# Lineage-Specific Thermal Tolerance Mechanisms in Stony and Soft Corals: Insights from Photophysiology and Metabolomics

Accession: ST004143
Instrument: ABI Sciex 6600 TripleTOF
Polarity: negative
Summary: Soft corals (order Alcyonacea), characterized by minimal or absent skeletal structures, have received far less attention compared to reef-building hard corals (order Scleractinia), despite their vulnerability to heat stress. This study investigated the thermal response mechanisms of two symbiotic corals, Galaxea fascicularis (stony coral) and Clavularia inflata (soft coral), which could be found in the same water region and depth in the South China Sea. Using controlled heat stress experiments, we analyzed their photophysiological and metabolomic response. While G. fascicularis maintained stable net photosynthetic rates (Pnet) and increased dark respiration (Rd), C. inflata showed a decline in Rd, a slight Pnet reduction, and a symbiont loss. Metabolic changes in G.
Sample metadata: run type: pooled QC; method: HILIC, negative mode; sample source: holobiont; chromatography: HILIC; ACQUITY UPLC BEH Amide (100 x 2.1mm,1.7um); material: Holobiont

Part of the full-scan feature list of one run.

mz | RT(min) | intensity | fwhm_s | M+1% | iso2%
246.061 | 5.36 | 1.3e4 | 3 | 9 | -
220.885 | 5.38 | 4.5e3 | 15 | - | -
270.155 | 5.38 | 3.6e3 | 7 | - | -
358.195 | 5.39 | 4.1e3 | 4 | 17 | -
183.124 | 5.40 | 5.2e3 | 10 | - | -
141.066 | 5.43 | 2.3e3 | 4 | - | -
179.055 | 5.44 | 4.4e3 | 4 | - | -
354.918 | 5.44 | 4.1e3 | 5 | - | -
772.622 | 5.44 | 2.7e3 | 7 | - | -
256.989 | 5.44 | 2.4e3 | 9 | 23 | -
576.682 | 5.44 | 2.4e3 | 6 | - | -
836.605 | 5.44 | 2.2e3 | 6 | - | -
158.973 | 5.45 | 3.2e4 | 5 | - | -
160.948 | 5.45 | 1.7e4 | 8 | 3 | 9
592.800 | 5.45 | 6.7e3 | 5 | - | -
398.820 | 5.45 | 6.6e3 | 8 | - | -
636.690 | 5.45 | 5.4e3 | 7 | - | -
690.775 | 5.45 | 4.6e3 | 5 | - | -
674.649 | 5.45 | 4.5e3 | 7 | - | -
768.662 | 5.45 | 4.3e3 | 5 | - | -
438.770 | 5.45 | 4.0e3 | 8 | - | -
770.642 | 5.45 | 3.5e3 | 6 | 18 | -
708.634 | 5.45 | 3.1e3 | 8 | - | -
314.978 | 5.45 | 3.1e3 | 7 | - | -
692.755 | 5.45 | 2.9e3 | 4 | - | -
786.763 | 5.45 | 2.6e3 | 4 | - | -
557.335 | 5.45 | 2.6e3 | 5 | - | -
192.956 | 5.45 | 2.6e3 | 7 | - | -
338.934 | 5.45 | 2.5e3 | 9 | - | -
452.939 | 5.45 | 2.3e3 | 5 | - | -
606.848 | 5.45 | 2.3e3 | 3 | - | -
766.672 | 5.45 | 2.3e3 | 7 | - | -
392.876 | 5.46 | 4.1e4 | 6 | 10 | -
334.836 | 5.46 | 3.4e4 | 8 | 5 | -
336.820 | 5.46 | 2.9e4 | 8 | 4 | 23
296.887 | 5.46 | 2.8e4 | 6 | 6 | -
252.891 | 5.46 | 2.8e4 | 7 | 4 | 32
394.866 | 5.46 | 2.8e4 | 6 | 10 | -
350.867 | 5.46 | 2.7e4 | 6 | 7 | 34
310.932 | 5.46 | 2.5e4 | 6 | 8 | 31
432.811 | 5.46 | 2.4e4 | 7 | 8 | -
434.797 | 5.46 | 2.4e4 | 8 | 7 | -
408.908 | 5.46 | 2.2e4 | 5 | 10 | 36
490.852 | 5.46 | 2.0e4 | 5 | 13 | 73
448.842 | 5.46 | 1.9e4 | 6 | 9 | 40
532.774 | 5.46 | 1.8e4 | 6 | - | -
114.979 | 5.46 | 1.7e4 | 8 | - | -
588.828 | 5.46 | 1.6e4 | 5 | 15 | 87
530.787 | 5.46 | 1.5e4 | 6 | 13 | -
436.776 | 5.46 | 1.5e4 | 8 | - | -
298.861 | 5.46 | 1.4e4 | 10 | 4 | 19
534.755 | 5.46 | 1.3e4 | 7 | 11 | -
630.751 | 5.46 | 1.3e4 | 6 | 14 | -
396.842 | 5.46 | 1.3e4 | 6 | - | -
546.818 | 5.46 | 1.2e4 | 5 | 11 | 54
506.884 | 5.46 | 1.2e4 | 5 | 10 | 45
632.733 | 5.46 | 1.1e4 | 5 | 13 | -
196.924 | 5.46 | 1.1e4 | 8 | - | -
628.763 | 5.46 | 1.0e4 | 5 | 16 | -
254.966 | 5.46 | 9.9e3 | 5 | - | -
536.735 | 5.46 | 9.0e3 | 8 | 9 | 30
352.941 | 5.46 | 8.4e3 | 5 | 11 | -
634.711 | 5.46 | 8.0e3 | 7 | 12 | -
688.793 | 5.46 | 7.8e3 | 5 | 14 | -
494.822 | 5.46 | 7.6e3 | 6 | - | -
728.729 | 5.46 | 7.5e3 | 5 | 16 | -
488.776 | 5.46 | 7.4e3 | 7 | 6 | 49
670.687 | 5.46 | 7.2e3 | 6 | 14 | -
644.795 | 5.46 | 7.2e3 | 5 | - | -
212.956 | 5.46 | 7.1e3 | 7 | - | -
730.709 | 5.46 | 6.6e3 | 7 | 16 | -
574.691 | 5.46 | 6.4e3 | 9 | - | -
686.805 | 5.46 | 6.1e3 | 5 | 15 | -
586.752 | 5.46 | 5.9e3 | 6 | 9 | 50
672.669 | 5.46 | 5.8e3 | 8 | - | -
732.687 | 5.46 | 5.6e3 | 5 | 13 | -
646.791 | 5.46 | 4.7e3 | 5 | - | -
726.739 | 5.46 | 4.7e3 | 5 | 13 | -
668.698 | 5.46 | 4.5e3 | 6 | - | -
734.667 | 5.46 | 4.5e3 | 6 | - | -
828.682 | 5.46 | 3.5e3 | 5 | - | -
826.702 | 5.46 | 3.3e3 | 5 | - | -
830.664 | 5.46 | 3.2e3 | 5 | - | -
736.647 | 5.46 | 3.2e3 | 7 | - | -
684.729 | 5.46 | 2.9e3 | 5 | - | -
452.895 | 5.46 | 2.9e3 | 5 | - | -
496.799 | 5.46 | 2.8e3 | 7 | - | -
594.776 | 5.46 | 2.8e3 | 5 | - | -
396.975 | 5.46 | 2.7e3 | 5 | 32 | 33
834.624 | 5.46 | 2.7e3 | 6 | - | -
742.771 | 5.46 | 2.7e3 | 4 | - | -
370.942 | 5.46 | 2.5e3 | 7 | - | -
604.859 | 5.46 | 2.5e3 | 5 | - | -
450.916 | 5.46 | 2.4e3 | 5 | - | -
788.748 | 5.46 | 2.3e3 | 5 | - | -
278.927 | 5.46 | 2.3e3 | 7 | - | -
790.729 | 5.46 | 2.2e3 | 5 | - | -
292.825 | 5.47 | 1.1e4 | 10 | - | -
390.801 | 5.47 | 1.1e4 | 8 | - | -
472.746 | 5.47 | 1.1e4 | 7 | 8 | -
